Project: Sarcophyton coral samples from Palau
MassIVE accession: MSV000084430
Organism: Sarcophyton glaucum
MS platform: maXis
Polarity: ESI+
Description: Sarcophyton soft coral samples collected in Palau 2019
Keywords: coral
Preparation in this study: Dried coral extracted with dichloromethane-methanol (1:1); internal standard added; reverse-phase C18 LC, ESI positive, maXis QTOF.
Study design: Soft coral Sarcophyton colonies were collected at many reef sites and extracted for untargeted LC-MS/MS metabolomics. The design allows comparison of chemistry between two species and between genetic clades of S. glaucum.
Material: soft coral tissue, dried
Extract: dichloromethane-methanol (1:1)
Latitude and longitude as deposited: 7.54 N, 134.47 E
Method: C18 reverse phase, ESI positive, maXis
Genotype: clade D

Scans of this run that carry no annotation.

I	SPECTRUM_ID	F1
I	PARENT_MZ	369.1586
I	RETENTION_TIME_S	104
m/e|Rel. Int.
369.157|100
105.040|8
109.035|6
123.053|5
161.109|5
143.060|4
157.077|4
171.093|4
145.071|4
195.097|3
147.092|3
149.068|3
161.069|3
247.916|3
107.055|3
311.935|3
152.054|2
318.976|2
120.945|2
185.115|2
285.128|2
91.019|2
133.072|2
229.900|2
135.055|2
131.058|2
167.047|2
209.109|2
183.094|2
191.037|2
331.944|2
160.098|2
169.063|2
332.191|2
339.146|2
147.054|2

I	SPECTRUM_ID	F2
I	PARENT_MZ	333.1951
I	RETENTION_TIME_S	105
m/e|Rel. Int.
157.077|100
171.094|84
143.060|79
145.076|79
169.078|78
209.113|73
105.039|69
133.074|63
159.092|63
121.036|62
211.128|61
131.058|61
107.056|60
195.097|59
119.057|58
173.073|58
183.095|55
155.060|45
197.110|43
161.072|42
181.079|41
93.037|40
149.071|39
185.111|37
194.088|36
149.035|36
187.090|36
239.127|35
175.088|33
196.103|32
213.108|32
121.073|31
147.091|31
199.091|31
135.054|31
156.069|30

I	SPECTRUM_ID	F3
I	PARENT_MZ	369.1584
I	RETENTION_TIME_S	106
m/e|Rel. Int.
369.158|100
119.057|7
163.086|5
229.907|4
123.052|4
247.916|4
105.038|4
327.222|4
149.069|4
169.080|4
107.055|4
133.076|4
145.075|4
95.018|4
175.091|3
171.091|3
355.945|3
367.223|3
143.061|3
299.148|3
181.077|3
202.071|2
148.987|2
257.137|2
91.022|2
151.085|2
159.057|2
177.067|2
130.054|2
199.084|2
251.063|2
341.166|2
109.036|2
215.085|2
229.103|2
211.086|2

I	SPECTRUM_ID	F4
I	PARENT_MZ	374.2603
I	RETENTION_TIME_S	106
m/e|Rel. Int.
374.260|100
372.181|34
131.060|31
145.075|29
157.077|29
189.068|26
133.074|26
105.038|25
177.072|25
143.061|21
201.106|21
147.091|20
171.096|20
327.152|19
107.055|17
119.057|15
317.124|15
163.050|15
191.088|14
183.095|14
162.104|13
161.071|13
175.088|13
255.122|13
356.249|11
329.164|11
329.194|11
121.071|11
117.040|11
173.072|11
221.110|11
109.070|10
166.064|10
181.079|10
357.191|10
225.110|10

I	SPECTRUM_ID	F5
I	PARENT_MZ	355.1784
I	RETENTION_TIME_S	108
m/e|Rel. Int.
355.179|100
109.034|11
121.036|10
157.077|10
133.074|9
171.095|9
243.154|8
169.081|7
107.052|7
121.073|7
151.084|7
91.021|7
353.153|7
212.100|6
143.060|6
95.019|6
131.058|6
145.073|6
209.116|6
98.945|6
105.039|6
147.091|5
184.995|5
195.050|5
119.056|5
353.202|5
79.020|4
135.051|4
215.123|4
196.107|4
275.110|4
187.987|4
108.020|4
163.052|4
181.078|4
337.166|4

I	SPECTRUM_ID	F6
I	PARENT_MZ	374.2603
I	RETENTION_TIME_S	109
m/e|Rel. Int.
374.261|100
372.179|17
131.059|13
327.147|12
301.168|12
145.075|12
95.019|10
119.057|10
247.921|10
211.128|10
297.977|10
107.054|10
121.072|10
143.058|9
159.091|9
161.072|8
341.161|8
357.188|8
135.054|8
203.085|8
133.074|8
93.036|8
269.927|7
209.114|7
177.068|7
171.094|7
165.065|7
147.093|6
99.964|6

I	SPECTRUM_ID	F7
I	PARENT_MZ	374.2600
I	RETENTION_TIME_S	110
m/e|Rel. Int.
374.260|100
301.161|32
107.055|20
119.057|19
163.048|18
133.074|14
357.195|13
327.144|12
95.018|11
163.089|11
247.917|11
147.053|11
161.073|10
131.056|10
143.061|10
135.053|10
145.075|10
297.980|10
372.176|10
109.030|10
372.207|9
105.039|9
227.128|9
173.074|9
287.113|9
159.058|9
157.075|8
270.961|8
355.186|8
355.939|8
371.177|8

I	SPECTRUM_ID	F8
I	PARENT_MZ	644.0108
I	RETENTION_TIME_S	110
m/e|Rel. Int.
325.203|100
341.199|59
339.182|40
327.219|38
644.011|35
602.022|20
323.187|16
326.206|14
343.215|12
342.198|11
315.140|10
331.144|10
355.180|9
329.199|7
637.979|7
329.122|7
328.232|7
371.171|7
226.935|7
429.174|7
291.143|6
518.009|6
348.928|6
383.132|5
161.111|5
188.898|5
243.079|5
351.955|5

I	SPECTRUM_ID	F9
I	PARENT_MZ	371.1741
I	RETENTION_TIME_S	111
m/e|Rel. Int.
371.174|100
327.142|20
341.159|16
369.192|14
95.018|13
353.949|11
369.160|10
197.111|8
343.181|8
135.091|8
100.938|8
289.966|8
111.048|8
156.072|8
301.169|8
119.055|8
145.077|8
213.070|7
328.939|7
163.049|7
247.914|7
93.038|6
355.177|6
151.085|6
201.107|6
257.108|6
328.189|6

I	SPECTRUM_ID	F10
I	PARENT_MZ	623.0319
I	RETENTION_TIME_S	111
m/e|Rel. Int.
623.032|100
540.004|89
477.985|32
558.014|29
455.983|20
393.963|19
475.989|18
413.970|13
415.966|11
331.942|11
541.008|9
351.949|8
289.930|7
457.979|5
353.946|4
333.939|4
478.985|4
559.016|4

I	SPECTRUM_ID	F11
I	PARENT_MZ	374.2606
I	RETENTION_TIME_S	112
m/e|Rel. Int.
374.261|100
372.178|56
327.146|37
159.054|31
341.164|29
315.144|28
159.093|27
133.074|27
357.196|24
355.942|24
287.109|23
313.933|23
121.073|22
183.099|21
149.072|20
163.086|20
301.164|19
317.122|19
353.941|19
201.071|19
297.978|18
109.035|18
95.052|18
329.191|17
145.075|16
269.169|16
189.023|16
345.197|16
187.091|16
355.176|16

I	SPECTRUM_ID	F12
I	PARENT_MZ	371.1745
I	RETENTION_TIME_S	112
m/e|Rel. Int.
371.174|100
369.160|21
133.075|10
147.053|10
369.195|10
145.072|10
341.164|10
159.092|9
157.076|9
353.155|8
121.037|8
119.055|8
211.090|8
151.085|7
175.096|7
189.067|7
168.995|7
147.094|6
327.987|6
290.968|6
329.160|6
163.128|6
355.953|6
151.990|6
297.125|6
247.917|6
160.104|5
177.064|5
283.072|5

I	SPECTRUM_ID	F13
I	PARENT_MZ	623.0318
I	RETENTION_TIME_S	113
m/e|Rel. Int.
623.031|100
540.004|81
477.984|33
558.015|29
393.963|19
475.989|18
455.982|16
413.969|11
331.943|11
415.966|11
541.005|10
351.951|7
457.976|5
289.931|5
353.946|4
395.959|4
269.922|4
329.947|3

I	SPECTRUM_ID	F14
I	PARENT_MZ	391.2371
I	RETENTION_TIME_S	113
m/e|Rel. Int.
391.238|100
177.066|26
389.186|15
207.079|11
299.147|3
105.042|3
133.074|2
143.058|2
159.093|2
107.057|2
137.033|2
371.173|2
161.070|2
119.058|2
287.115|2
169.080|2
239.129|2
333.154|2
331.146|2
228.104|2
178.067|2
213.109|2
373.190|2
373.223|2
130.048|2
343.139|2
145.079|2
185.111|2
343.184|1
181.034|1
341.160|1
361.157|1
185.077|1
179.069|1
95.052|1
121.037|1

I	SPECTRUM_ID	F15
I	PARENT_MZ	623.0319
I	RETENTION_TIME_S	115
m/e|Rel. Int.
623.032|100
540.003|85
477.985|32
558.015|26
393.962|18
475.989|18
455.982|17
415.965|13
413.971|11
331.942|9
541.007|9
351.949|7
457.979|5
289.930|5
269.923|4
353.947|4
291.926|4
478.982|4
125.964|4
287.935|4
373.955|4

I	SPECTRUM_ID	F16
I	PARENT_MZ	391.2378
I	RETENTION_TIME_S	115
m/e|Rel. Int.
391.237|100
177.067|26
389.184|20
389.219|12
207.080|6
343.143|5
143.062|5
371.181|5
119.058|4
175.091|4
209.112|4
359.180|4
183.096|4
373.190|4
191.080|4
189.073|3
315.146|3
173.083|3
199.093|3
173.109|3
157.078|3
249.095|3
355.179|3
121.072|3
91.021|3
347.177|3
147.089|3
345.197|3
261.092|3
357.154|3
373.227|3
290.094|2
327.160|2
93.041|2
241.109|2
329.202|2

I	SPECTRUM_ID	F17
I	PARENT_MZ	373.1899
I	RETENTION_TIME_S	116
m/e|Rel. Int.
373.191|100
371.173|57
247.918|14
327.141|12
175.051|9
163.050|8
301.166|7
279.962|7
311.938|7
355.937|7
175.091|7
191.047|7
341.159|7
229.906|6
185.108|6
271.915|6
105.038|6
331.944|6
328.149|6
145.075|6
353.952|6
357.200|6
315.151|6
147.095|6
356.251|6
318.989|5
269.921|5
117.041|5

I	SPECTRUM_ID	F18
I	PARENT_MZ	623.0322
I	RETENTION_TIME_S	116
m/e|Rel. Int.
623.032|100
540.004|88
477.985|36
558.015|31
475.991|21
393.963|18
455.982|17
413.971|14
415.966|11
331.944|11
541.005|10
289.931|6
351.952|6
457.977|5
287.935|4
353.946|4
269.923|4
559.017|4
395.958|4

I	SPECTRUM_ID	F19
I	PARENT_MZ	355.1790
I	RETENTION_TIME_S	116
m/e|Rel. Int.
355.180|100
275.109|23
353.196|23
119.055|20
157.076|18
109.072|16
125.071|16
173.108|16
175.088|15
161.038|15
145.074|14
163.084|11
147.093|11
93.038|11
95.020|11
161.073|11
149.070|10
220.911|10
199.098|10
276.882|10
105.039|10
123.019|9
159.093|9
103.021|8

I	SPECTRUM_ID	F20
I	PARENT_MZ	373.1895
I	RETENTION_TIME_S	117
m/e|Rel. Int.
373.190|100
371.173|43
327.149|13
287.114|12
173.109|10
157.077|9
355.182|9
341.160|9
313.928|8
161.075|8
357.198|8
353.949|7
209.114|7
213.112|6
133.073|6
145.074|6
159.094|6
147.053|6
173.069|6
155.060|5
175.095|5
301.127|5
247.912|5
195.094|5
343.176|5
100.940|5
356.246|5
183.094|5
199.133|5
243.921|5
181.072|5
189.106|5

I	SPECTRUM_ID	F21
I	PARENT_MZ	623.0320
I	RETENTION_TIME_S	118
m/e|Rel. Int.
623.032|100
540.004|86
477.985|32
558.014|29
475.990|19
393.963|18
455.982|18
413.971|11
415.966|11
541.006|10
331.944|10
351.951|7
457.978|6
289.931|5
269.923|4
478.985|4
353.946|4
290.914|4

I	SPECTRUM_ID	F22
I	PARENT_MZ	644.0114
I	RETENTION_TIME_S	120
m/e|Rel. Int.
325.202|100
327.219|41
339.182|28
326.208|25
341.196|24
328.223|12
622.036|12
323.188|10
342.201|10
644.008|9
327.177|8
602.021|8
383.174|7
345.228|6
325.158|6
343.167|5
496.836|5
297.166|5
315.151|4
343.214|4
341.159|4
384.830|4

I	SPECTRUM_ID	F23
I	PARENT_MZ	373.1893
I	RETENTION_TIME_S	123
m/e|Rel. Int.
373.190|100
371.173|68
287.111|60
327.145|33
341.167|11
133.078|10
109.036|10
131.058|10
301.164|10
177.066|9
315.143|9
145.074|8
343.180|8
297.190|8
355.185|7
142.052|7
84.995|7
288.978|7
107.055|7
283.155|7
356.247|7
121.072|6
328.149|6
148.988|6
155.068|6
160.091|6
247.914|6
299.146|6
143.061|6
231.119|6
307.983|6
118.955|5
149.072|5
329.197|5

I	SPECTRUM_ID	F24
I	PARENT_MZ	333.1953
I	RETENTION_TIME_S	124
m/e|Rel. Int.
107.055|100
171.094|99
105.040|98
119.057|96
159.093|92
157.076|91
121.072|88
209.112|87
145.075|82
143.059|81
149.071|80
135.054|80
161.073|70
169.079|66
91.022|65
183.095|62
133.074|59
117.040|54
147.054|52
131.057|51
185.074|51
195.096|51
211.129|51
93.038|50
121.036|48
213.108|48
175.089|47
142.051|47
123.052|46
163.051|45
159.056|45
173.075|44
147.090|42
185.111|42
161.110|41
109.034|40

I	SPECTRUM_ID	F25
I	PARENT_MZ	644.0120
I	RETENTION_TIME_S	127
m/e|Rel. Int.
325.202|100
341.199|51
644.008|31
327.218|29
339.182|29
343.211|14
342.200|12
622.032|11
602.020|11
323.189|10
326.207|9
357.193|8
329.123|8
327.178|8
315.147|6
344.223|6
346.198|5
202.161|5
514.068|5
322.952|4
293.125|4
329.242|4
345.080|4
328.218|4

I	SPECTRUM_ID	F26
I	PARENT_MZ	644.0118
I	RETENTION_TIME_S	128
m/e|Rel. Int.
325.202|100
341.195|46
327.218|36
326.205|35
644.009|34
339.183|27
343.216|15
602.020|14
328.220|13
342.208|10
622.026|9
343.174|8
323.181|8
329.237|7
327.180|6
340.185|5
603.038|5
198.101|4
345.227|4
540.011|4
372.998|4
517.995|4

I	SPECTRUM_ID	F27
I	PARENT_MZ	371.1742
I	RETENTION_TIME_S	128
m/e|Rel. Int.
371.176|100
343.181|15
145.075|13
369.196|13
247.918|10
91.021|10
107.054|10
161.069|10
329.161|9
369.159|9
356.250|9
328.220|9
147.093|8
355.945|8
297.975|7
187.050|7
93.037|7
197.111|7
313.930|7
175.054|7
149.074|7
211.093|7
283.148|7
327.146|6
119.055|6

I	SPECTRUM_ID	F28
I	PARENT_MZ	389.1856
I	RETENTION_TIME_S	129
m/e|Rel. Int.
389.186|100
387.173|45
145.075|34
371.179|21
301.207|18
107.056|17
177.071|17
119.056|16
173.072|16
199.091|16
163.050|15
341.165|15
217.102|15
93.037|14
161.073|14
355.143|13
191.084|13
327.183|13
329.162|13
370.163|13
373.196|13
342.165|13
175.089|12
148.984|12
121.038|12
369.160|12
155.068|12
339.150|12
219.104|11
329.204|11
121.073|11
105.039|11
341.123|11
146.079|11
181.074|11
313.137|11

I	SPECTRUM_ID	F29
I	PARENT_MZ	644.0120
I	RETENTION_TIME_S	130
m/e|Rel. Int.
325.202|100
341.201|39
327.217|38
339.181|38
644.010|35
602.017|19
343.212|19
342.202|14
301.166|12
323.193|11
326.208|11
340.188|9
328.227|7
455.456|7
329.220|6
341.160|6
549.133|6
327.172|6
345.186|5
344.218|5
496.102|5
328.195|5
508.895|5
490.502|5
435.069|5
275.143|5
361.150|5

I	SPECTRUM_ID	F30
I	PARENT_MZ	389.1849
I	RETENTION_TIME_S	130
m/e|Rel. Int.
389.187|100
387.168|27
387.202|22
149.071|17
155.064|15
145.075|14
135.052|12
331.179|12
131.058|12
373.183|12
371.179|11
133.071|11
161.072|10
355.143|9
151.085|9
341.128|8
359.176|8
245.096|8
189.069|8
223.128|7
370.159|7
177.070|7
343.177|7
105.038|7
119.059|7
121.072|7
135.090|7
315.146|7
175.052|7
353.165|7
157.081|7
341.157|7
191.050|6
317.154|6
93.038|6
185.072|6

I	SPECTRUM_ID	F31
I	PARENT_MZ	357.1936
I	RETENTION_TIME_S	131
m/e|Rel. Int.
357.193|100
355.178|28
355.217|13
119.057|9
197.114|9
105.037|8
109.037|7
201.070|7
135.054|6
183.093|6
155.064|6
281.178|6
131.056|6
180.077|6
315.182|5
143.059|5
339.185|5
112.963|5
299.142|5
195.097|5
210.125|5
160.900|5
341.193|5
149.067|5
301.125|5
309.098|5
172.066|4
195.006|4
220.921|4
231.083|4
248.141|4
169.077|4
199.091|4
329.194|4
341.161|4

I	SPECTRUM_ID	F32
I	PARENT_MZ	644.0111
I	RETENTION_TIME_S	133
m/e|Rel. Int.
325.202|100
327.217|44
341.194|33
326.206|28
644.008|23
339.179|16
342.203|16
602.017|11
337.165|10
343.215|10
315.144|10
340.182|9
323.186|9
327.180|6
357.194|6
159.094|6
517.097|5
307.023|5
518.003|5
343.174|5
449.105|5
105.039|5
229.117|5
344.209|4
301.165|4
586.051|4
226.932|4
329.233|4
374.174|4

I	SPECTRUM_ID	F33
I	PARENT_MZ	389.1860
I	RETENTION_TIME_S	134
m/e|Rel. Int.
389.185|100
387.169|22
387.208|22
331.177|16
93.038|12
353.162|11
373.189|10
371.176|10
170.132|9
341.129|9
197.113|9
91.021|8
133.074|8
345.159|7
201.105|7
359.182|7
329.157|6
175.091|6
137.070|6
149.031|6
147.053|6
105.039|5
233.099|5
213.064|5
327.209|5
287.113|5
163.048|5
107.054|5
157.078|5
130.977|5
159.090|5
355.176|5
355.136|5
331.213|5
175.051|5
189.069|5

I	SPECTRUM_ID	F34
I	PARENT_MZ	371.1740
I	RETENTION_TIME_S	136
m/e|Rel. Int.
371.174|100
327.144|19
354.169|14
369.157|13
229.904|8
356.246|8
369.216|8
169.077|7
339.142|7
247.920|7
173.110|7
301.140|6
105.039|6
325.139|6
187.089|6
107.054|6
203.149|6
271.111|6
355.179|5
243.923|5
275.104|5
353.160|5
156.069|5
168.074|5
331.198|5
195.015|5
84.928|5
186.043|5
185.933|5
209.114|5

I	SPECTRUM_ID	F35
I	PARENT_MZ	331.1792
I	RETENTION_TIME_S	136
m/e|Rel. Int.
119.057|100
145.075|96
159.093|95
157.077|91
131.059|84
209.114|80
105.039|74
175.090|72
169.079|69
161.072|67
133.074|66
107.055|61
121.035|59
143.060|56
187.090|54
183.095|54
197.113|54
171.093|53
91.021|52
155.061|52
93.037|52
142.052|51
182.087|50
173.112|49
135.055|47
121.072|46
149.072|46
185.110|44
117.040|43
194.089|42
147.054|41
175.053|40
203.088|40
199.090|38
129.042|38
177.070|37

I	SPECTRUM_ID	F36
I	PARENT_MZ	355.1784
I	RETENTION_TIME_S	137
m/e|Rel. Int.
355.178|100
107.056|12
105.039|12
131.057|11
201.109|9
91.022|8
173.109|8
109.034|8
119.056|8
157.076|7
149.070|7
151.084|7
185.114|7
133.075|6
124.964|6
119.022|6
171.093|6
299.147|6
148.061|6
339.181|6
125.069|5
161.069|5
253.174|5
327.177|5
225.148|5
143.062|5
145.077|5
195.098|5
165.068|5
179.067|5
193.087|5
151.056|5
172.098|5
123.052|5
156.062|5
197.109|5

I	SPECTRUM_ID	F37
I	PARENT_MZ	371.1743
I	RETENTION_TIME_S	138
m/e|Rel. Int.
371.175|100
369.155|11
121.072|10
369.194|9
119.058|8
187.053|7
107.055|7
157.076|6
173.030|6
123.051|6
243.928|6
355.173|6
213.105|5
173.071|5
159.092|5
356.251|5
105.042|5
333.945|5
130.049|5
133.074|5
169.041|5
329.164|5
354.167|5
159.061|5

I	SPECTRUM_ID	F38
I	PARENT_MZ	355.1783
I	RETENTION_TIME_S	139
m/e|Rel. Int.
355.178|100
123.054|8
95.052|7
145.073|6
121.073|6
159.090|6
163.085|6
93.038|5
171.096|5
95.016|5
81.035|5
161.071|5
147.090|5
133.076|4
107.054|4
119.057|4
105.038|4
137.033|3
199.128|3
149.069|3
177.106|3
175.088|3
147.055|3
184.017|3
317.195|3
206.034|3
115.024|3
150.078|3
197.029|3
209.116|3
185.113|2
107.019|2
130.049|2
229.104|2
120.068|2
173.116|2

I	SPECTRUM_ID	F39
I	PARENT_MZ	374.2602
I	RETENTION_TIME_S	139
m/e|Rel. Int.
374.261|100
107.055|16
131.058|15
161.071|15
121.072|14
159.093|14
133.073|11
189.070|10
147.091|10
145.076|9
372.176|9
105.039|9
157.077|8
173.073|8
93.038|8
135.090|8
165.065|8
163.051|7
177.069|7
203.088|7
95.053|7
119.057|7
171.094|6
191.087|6
229.104|6
163.090|6
173.109|6
185.112|6
187.091|6
109.069|6
297.974|5
143.061|5
170.084|5
147.057|5
95.017|5
151.085|5

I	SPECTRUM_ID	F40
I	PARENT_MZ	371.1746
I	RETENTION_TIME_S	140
m/e|Rel. Int.
371.175|100
369.159|18
173.034|17
145.075|15
369.191|14
119.056|12
107.055|11
201.067|10
157.076|9
93.036|9
189.068|9
149.074|8
199.132|8
171.094|8
121.073|8
325.130|8
175.054|7
105.039|7
185.112|7
251.127|7
159.094|6
257.097|6
341.162|6
173.077|6
163.050|6
81.035|6
131.056|6
147.089|6
209.114|6
247.920|6
243.115|6
135.053|5
161.074|5
